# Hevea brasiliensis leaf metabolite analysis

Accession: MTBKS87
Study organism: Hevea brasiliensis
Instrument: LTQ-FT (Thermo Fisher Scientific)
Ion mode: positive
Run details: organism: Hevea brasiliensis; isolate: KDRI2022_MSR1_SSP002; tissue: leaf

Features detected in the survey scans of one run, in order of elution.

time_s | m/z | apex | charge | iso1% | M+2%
1627 | 249.202 | 3.3e3 | - | - | -
1629 | 255.112 | 8.9e3 | - | - | -
1629 | 411.188 | 5.7e3 | - | - | -
1629 | 406.232 | 3.7e3 | - | - | -
1631 | 470.357 | 8.1e3 | - | - | -
1631 | 479.187 | 7.9e3 | - | - | -
1631 | 631.262 | 5.9e3 | - | - | -
1631 | 382.029 | 5.7e3 | - | - | -
1631 | 309.004 | 5.5e3 | - | - | -
1631 | 816.970 | 5.3e3 | - | - | -
1631 | 469.361 | 3.1e3 | - | - | -
1631 | 612.290 | 3.0e3 | - | - | -
1633 | 553.931 | 6.9e3 | - | - | -
1633 | 435.220 | 5.2e3 | - | - | -
1633 | 405.447 | 4.8e3 | - | - | -
1633 | 272.191 | 3.2e3 | - | - | -
1635 | 541.281 | 5.8e3 | - | - | -
1635 | 208.038 | 4.3e3 | - | - | -
1635 | 821.893 | 3.5e3 | - | - | -
1635 | 312.998 | 3.1e3 | - | - | -
1635 | 821.864 | 2.8e3 | - | - | -
1637 | 565.156 | 8.7e3 | - | - | -
1639 | 587.138 | 5.6e3 | - | - | -
1639 | 405.459 | 4.6e3 | - | - | -
1639 | 818.414 | 3.2e3 | 2 | 92 | -
1641 | 510.179 | 1.7e4 | - | - | -
1642 | 623.165 | 1.6e4 | - | - | -
1644 | 561.187 | 1.3e4 | - | - | -
1644 | 556.218 | 5.9e3 | - | - | -
1644 | 280.597 | 5.7e3 | - | - | -
1646 | 491.336 | 1.0e4 | 1 | 32 | -
1646 | 304.634 | 8.9e3 | - | - | -
1646 | 309.004 | 6.0e3 | - | - | -
1646 | 405.459 | 5.5e3 | - | - | -
1646 | 553.923 | 3.6e3 | - | - | -
1648 | 621.216 | 1.8e4 | - | - | -
1648 | 558.255 | 1.5e4 | - | - | -
1648 | 616.260 | 1.2e4 | - | - | -
1648 | 304.641 | 1.2e4 | - | - | -
1648 | 381.036 | 1.2e4 | - | - | -
